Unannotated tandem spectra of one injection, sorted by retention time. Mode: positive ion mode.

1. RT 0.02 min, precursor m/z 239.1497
72.0180|53 77.9665|58 133.1242|22 138.9161|34 170.9128|134 182.0142|1000 195.1049|365 206.9853|233 220.9108|76 222.0944|49

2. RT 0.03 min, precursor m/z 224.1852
141.9238|100 162.9699|39 169.9618|1000 183.9306|888 194.0065|27 207.9666|48 209.1188|64

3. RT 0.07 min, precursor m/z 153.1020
68.9408|43 87.0041|79 96.0000|22 120.8349|204 124.9115|58 134.8631|1000 135.9992|50

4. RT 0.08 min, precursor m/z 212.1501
114.0317|22 126.0849|55 141.9915|35 155.9231|51 163.0606|67 167.8446|21 169.9896|1000 180.0208|26 183.8694|26 193.9873|166
194.9989|308

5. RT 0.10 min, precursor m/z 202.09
123.9181|144 132.0174|43 138.1127|57 145.8818|1000 166.8107|27 169.9934|38 174.0066|111 184.0330|95 184.8605|272

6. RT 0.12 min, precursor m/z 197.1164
92.8567|39 95.0272|41 96.8760|58 99.9231|55 110.0833|22 110.9263|62 117.1004|95 121.0047|53 124.8809|129 125.9828|542
127.1159|106 127.9516|393 128.8852|32 134.8879|732 138.9974|50 140.9591|28 141.9062|83 153.0047|191 155.0526|45 156.1205|72
156.8677|38 162.8720|181 166.8685|387 170.0464|25 170.9836|124 181.0540|1000 181.9808|290

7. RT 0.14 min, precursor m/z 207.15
71.8780|1000 107.0502|70 119.0395|60 129.1294|129 132.8619|592 135.0600|59 145.0716|416 146.8563|28 148.1097|21 148.9983|36
150.9696|896 162.0322|141 163.1376|62 164.9888|460 171.0711|46 173.9587|22 174.8452|124 178.9505|95 189.1048|184 189.9644|426
190.8848|48

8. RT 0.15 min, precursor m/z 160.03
71.9618|201 117.0833|52 125.0275|149 127.8815|374 141.9227|1000 143.0124|687

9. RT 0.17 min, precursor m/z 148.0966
56.9167|25 72.9530|28 79.0054|84 86.0411|30 86.9656|38 93.8749|50 104.9406|315 107.0316|58 114.9246|69 117.8735|482
121.0276|40 122.0237|120 123.0417|416 131.9183|1000 132.8806|453

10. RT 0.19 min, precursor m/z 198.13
86.0329|41 90.9435|60 99.9451|60 110.0450|185 111.9167|30 114.0126|833 120.9199|167 123.1651|101 124.1353|466 124.9159|64
126.0004|111 127.9533|273 130.0385|76 140.9125|80 141.9727|81 152.0032|78 154.1366|46 156.0524|486 162.1496|97 163.0184|99
165.9739|603 169.9820|1000 180.0348|498 181.0345|401 182.9520|43

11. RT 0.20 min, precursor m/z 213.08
69.9278|79 71.9080|909 77.9568|841 88.0579|205 105.8465|49 114.0425|34 128.0315|34 130.9778|110 149.0279|44 153.1776|37
163.9977|43 166.8315|98 167.9868|63 170.1295|215 170.9520|1000 180.1571|40 180.8974|210 185.0845|368 194.9245|994 195.9939|100

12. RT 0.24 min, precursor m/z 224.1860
142.0312|159 148.0024|23 169.9995|1000 179.9023|39 183.9591|915 193.9513|45 207.9536|81 208.9365|44

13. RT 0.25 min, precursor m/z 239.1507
77.9756|48 166.0005|40 170.9969|120 179.0234|27 181.9608|1000 182.9743|24 194.9951|341 197.0558|25 207.0379|247 221.1148|49
221.9408|86

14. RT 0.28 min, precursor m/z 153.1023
69.9622|32 90.9544|78 92.9115|27 120.8467|282 123.0485|38 124.8859|338 134.9912|1000 136.0904|107

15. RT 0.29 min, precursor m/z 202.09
71.9971|58 73.0245|25 86.1207|29 93.0356|27 95.9577|26 114.9430|24 117.9662|47 124.0005|574 131.9282|252 137.1177|29
137.9989|183 158.0341|22 159.9517|59 165.9785|105 167.0337|112 169.9830|231 173.9249|328 183.8374|233 184.9551|1000

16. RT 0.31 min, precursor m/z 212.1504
125.9742|63 156.0804|50 162.9942|71 169.9485|1000 179.7901|82 194.0399|115 195.0101|360

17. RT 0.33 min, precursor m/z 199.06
71.8978|1000 100.0440|58 106.9646|24 114.9303|39 117.0829|30 125.0210|134 125.9455|507 127.0804|37 127.9748|106 134.8442|113
139.0538|34 141.0475|21 141.9013|50 152.9420|88 154.8626|29 156.0198|113 162.9578|67 166.8565|200 169.9474|21 170.9928|46
180.8689|439

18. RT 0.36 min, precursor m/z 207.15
88.8640|245 129.0269|146 131.9661|96 132.8779|404 145.0844|356 146.9313|36 149.1129|35 150.9697|1000 160.9765|253 163.8412|23
165.0094|362 174.8155|379 188.9704|219 189.8228|645 192.2144|52

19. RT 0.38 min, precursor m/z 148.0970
56.9194|73 74.0272|38 75.0261|32 75.9539|22 101.0329|30 101.9081|56 104.9417|176 107.0141|83 107.9475|44 117.9087|338
122.0180|172 123.0675|367 131.9235|1000 132.9616|369 141.0580|186

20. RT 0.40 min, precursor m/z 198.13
85.9173|72 97.0584|254 99.9176|68 109.9197|35 113.9413|1000 124.0124|357 124.9864|90 125.8333|29 126.9858|136 127.8398|415
135.0363|138 138.1173|43 142.0026|378 149.8307|98 150.9134|251 151.8813|123 155.8598|272 162.9942|239 165.8489|428 168.0521|50
169.9477|497 180.0585|836 180.9342|560 183.1127|78

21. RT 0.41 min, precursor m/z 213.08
77.9579|760 105.1244|49 107.0833|26 111.9129|76 125.9449|52 130.9947|76 149.0369|58 153.0015|175 157.1267|101 161.8885|36
169.1237|61 170.0493|223 171.0432|1000 176.9669|261 180.8973|527 182.9512|28 184.9593|542 194.8795|987 196.0637|353

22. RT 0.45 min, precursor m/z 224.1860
141.9126|129 148.0515|31 163.0752|42 169.9516|1000 180.0907|36 183.9784|882 193.9391|26 208.0238|40 208.8952|143

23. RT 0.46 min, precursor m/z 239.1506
71.9664|93 77.9092|52 166.0052|35 170.9345|201 181.9388|1000 192.9424|58 195.0871|548 197.0493|23 203.0118|21 206.9287|304
220.9749|154 221.8625|30

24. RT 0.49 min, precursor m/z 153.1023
83.9165|1000 94.0000|20 96.0366|60 97.0439|90 111.0828|92 120.8927|166 125.0395|104 135.9613|208

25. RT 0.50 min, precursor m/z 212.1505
125.9600|27 134.0007|22 156.0347|59 162.9253|66 167.1410|24 169.9390|1000 179.8736|52 184.0944|43 194.0353|173 194.9994|129

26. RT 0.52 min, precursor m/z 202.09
115.9437|22 123.9948|110 131.9965|48 137.9340|28 141.9789|36 145.8865|1000 166.0051|38 169.9315|47 173.9686|123 184.0531|56
184.9201|220

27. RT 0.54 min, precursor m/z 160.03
60.0000|39 71.9946|199 72.9622|148 86.0833|43 86.8811|82 101.0000|62 113.9554|588 115.0833|37 128.0802|250 130.9167|46
139.9167|52 142.0608|575 142.9056|1000

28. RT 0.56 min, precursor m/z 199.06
97.9564|56 103.0317|38 114.0938|156 114.9078|216 124.9692|190 125.9779|761 126.9596|39 127.9343|433 134.8913|506 138.8592|310
140.1283|44 141.0833|31 141.9575|58 142.8699|62 145.1310|60 149.0438|51 151.1179|44 156.0660|298 157.0357|102 162.9298|196
166.9136|791 170.8350|284 180.9105|1000 182.0182|495

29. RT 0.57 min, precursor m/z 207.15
88.9894|362 116.1483|46 119.1294|22 122.9299|37 129.0330|113 132.0655|63 132.9410|1000 135.0232|23 145.0361|273 146.9640|64
150.9393|982 162.0152|64 163.8610|33 165.0712|745 174.8385|259 177.0763|46 178.9328|36 188.8780|273 189.9696|716 191.9740|24

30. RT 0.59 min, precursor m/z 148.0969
58.9092|85 74.0357|169 77.0339|78 78.9595|30 87.8709|38 104.9645|241 107.1056|121 107.9750|85 117.9161|588 120.0333|86
120.9176|168 122.0613|165 123.0240|372 131.9726|1000 133.0061|325

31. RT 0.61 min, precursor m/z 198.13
80.8791|108 81.9894|89 86.0109|120 90.9890|117 97.0000|22 110.0348|72 113.9592|1000 115.9598|34 124.0131|372 125.8792|48
126.8483|46 127.9459|198 130.8709|58 141.0869|77 142.0579|135 148.8109|112 149.9475|40 152.0345|156 153.8806|57 156.0649|693
156.8755|33 166.0672|617 166.9744|123 169.9368|637 179.9092|981 181.0275|393 182.9698|49

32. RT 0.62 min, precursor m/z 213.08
71.9925|429 78.0127|705 88.0080|269 100.9537|30 113.1073|32 114.0681|151 130.9027|156 141.0463|20 148.8812|40 149.8708|26
153.0250|34 157.0228|35 170.2019|50 170.9062|1000 177.1285|89 180.9967|120 195.0003|554 195.9898|272

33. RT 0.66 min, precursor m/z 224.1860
141.9159|186 148.0439|41 169.9731|1000 183.9817|797 190.0586|21 194.0068|38 208.1160|34 209.1288|101

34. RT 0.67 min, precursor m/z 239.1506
71.9152|95 77.9736|56 166.0596|60 170.8874|168 179.0234|37 182.0355|1000 195.0340|419 206.8713|309 221.0286|165 221.9869|35

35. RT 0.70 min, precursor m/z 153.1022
84.0071|1000 92.8720|50 94.9683|56 107.0833|21 108.9230|110 125.0365|229 134.9688|676 135.9920|164

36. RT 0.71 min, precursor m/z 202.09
95.8685|30 123.9681|136 131.9583|92 138.1124|27 145.8516|1000 155.8286|24 166.0335|92 168.9930|27 169.9436|136 174.0199|148
183.9487|185 184.9653|298

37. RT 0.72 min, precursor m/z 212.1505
81.9517|42 125.9526|84 156.1485|67 162.8994|78 165.8509|247 167.9515|764 169.9151|1000 179.8532|63 183.9698|75 193.9919|149
194.9448|169

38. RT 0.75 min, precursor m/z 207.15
71.8784|571 88.9833|249 90.9158|580 101.9855|278 119.9370|74 125.0227|32 132.8744|572 133.8411|25 136.9170|73 139.1700|55
145.0099|347 146.0515|369 149.9801|54 150.9689|1000 160.8646|54 162.0849|57 162.9620|28 164.9240|333 174.8123|96 188.9592|347
189.9723|280 198.0771|30

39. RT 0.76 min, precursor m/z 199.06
86.8736|28 99.0410|58 100.0396|57 110.0340|36 113.0453|65 114.0262|55 124.1217|31 125.9460|638 128.0472|334 129.0146|180
134.9222|274 139.1667|31 142.0711|111 142.9167|20 151.0476|35 152.9261|421 153.9060|97 156.0147|211 157.1370|35 162.9876|65
168.9171|211 170.0280|39 170.9416|1000 180.9769|584 182.0093|153 184.0345|47 186.9477|59

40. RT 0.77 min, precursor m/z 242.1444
113.9752|23 127.0275|31 128.9164|51 157.9926|164 163.0617|56 163.8474|26 172.0258|84 185.9268|1000 193.0052|24 195.8389|43
196.9011|78 197.7778|358 200.0078|623 205.9154|47 207.0846|25 210.1703|40 223.9194|166 224.9892|136

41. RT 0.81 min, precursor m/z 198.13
71.0116|44 84.9077|365 86.9151|25 113.0159|32 113.9388|237 127.9442|1000 150.9324|25 153.9889|22 155.0196|165 170.0065|95
180.0583|124 180.8070|359

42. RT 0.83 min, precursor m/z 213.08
71.9731|67 77.9157|86 88.0221|43 96.9036|33 122.8754|96 152.8087|34 157.0395|28 164.0579|30 166.8903|1000 169.9367|57
171.0833|121 176.8773|38 180.7786|68 185.0576|48 194.9844|137 196.0063|69

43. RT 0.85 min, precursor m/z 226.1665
107.9205|111 126.9268|75 139.8168|75 141.9517|153 144.0336|23 156.0567|24 158.0327|62 165.9808|80 169.9334|1000 181.8855|83
184.0000|998 193.8704|31 195.8633|213 198.0370|46 208.0277|210 209.0362|22

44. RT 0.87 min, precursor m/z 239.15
72.0105|100 90.9004|30 115.0083|67 115.9980|33 148.9556|117 165.9742|20 171.0108|79 180.7886|56 182.0300|1000 192.8479|99
194.0884|33 195.0549|304 202.8366|22 206.9593|216 221.0209|155 221.9319|103

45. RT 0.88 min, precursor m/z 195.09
84.8788|29 88.9559|283 99.0403|20 114.0380|23 115.0725|185 118.9523|32 122.9086|87 123.9877|89 126.9423|564 130.9771|37
132.0107|105 132.8615|806 133.9723|25 135.0349|56 135.9288|46 136.8764|22 137.8652|764 148.8927|109 150.1832|138 150.9545|1000
152.0004|118 160.8748|23 162.9182|672 165.0834|46 166.0328|93 167.0471|32 176.9964|730 180.8640|30

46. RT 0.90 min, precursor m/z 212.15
107.9141|24 124.9894|22 125.9692|52 163.0440|21 165.8798|155 166.9772|29 168.0065|46 169.1488|47 169.9500|1000 170.9408|20
179.9429|57 183.8738|41 193.9686|263 195.0238|135

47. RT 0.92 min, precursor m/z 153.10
70.8815|79 83.9383|1000 95.8702|73 106.9454|174 108.9867|341 110.0833|66 111.9547|166 117.0833|45 124.0125|220 125.0490|118
126.0307|282 135.0252|384 135.8333|46

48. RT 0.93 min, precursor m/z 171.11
57.9037|83 88.9333|1000 108.8940|32 111.0267|21 112.0118|85 112.9404|65 125.9695|83 126.9531|83 127.8388|57 138.8858|240
140.0065|497 140.9347|120 143.0504|21 152.9358|422 153.8652|530

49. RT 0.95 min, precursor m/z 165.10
57.9066|23 70.0958|43 86.0841|32 95.0019|95 96.8557|673 101.9119|120 103.0278|384 109.9262|47 119.9716|260 120.8748|1000
121.9650|674 123.0150|382 124.0287|27 133.0235|38 134.9807|234 135.9076|161 138.0022|107 146.8755|258 147.9711|319 150.1850|73

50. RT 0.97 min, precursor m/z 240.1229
87.0033|23 113.9489|21 126.9857|30 129.0492|74 151.9513|80 154.9494|29 156.0607|83 156.9534|40 157.9358|152 171.9826|444
179.8536|25 181.9168|23 182.8164|169 183.9490|29 185.8944|1000 196.0255|21 198.0884|29 199.9686|882 206.1012|28 212.0775|54
223.9990|317 224.8725|109

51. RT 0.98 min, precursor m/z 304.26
98.0033|63 112.9838|96 115.9209|114 129.9509|232 146.9705|459 158.9608|65 188.9859|37 202.0965|45 218.0283|27 218.8638|137
236.1458|56 240.9899|25 243.9783|181 244.8900|604 246.0524|46 248.0853|69 257.9573|65 258.8528|45 260.0031|51 260.9525|1000
265.7422|21 267.8775|44 273.0738|58 286.0500|399 286.8713|865

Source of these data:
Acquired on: LTQ Orbitrap XL
Study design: Non-target screening of polar organic contaminants in Swiss wastewater effluent using high resolution MS/MS.
Preparation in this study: LC-HRMS/MS on LTQ Orbitrap XL, positive electrospray ionization mode.
Material: wastewater effluent
Method: positive mode, LTQ Orbitrap XL
Title: Characterising Swiss Wastewater with HR-MS/MS 2014
Keywords: Wastewater effluent
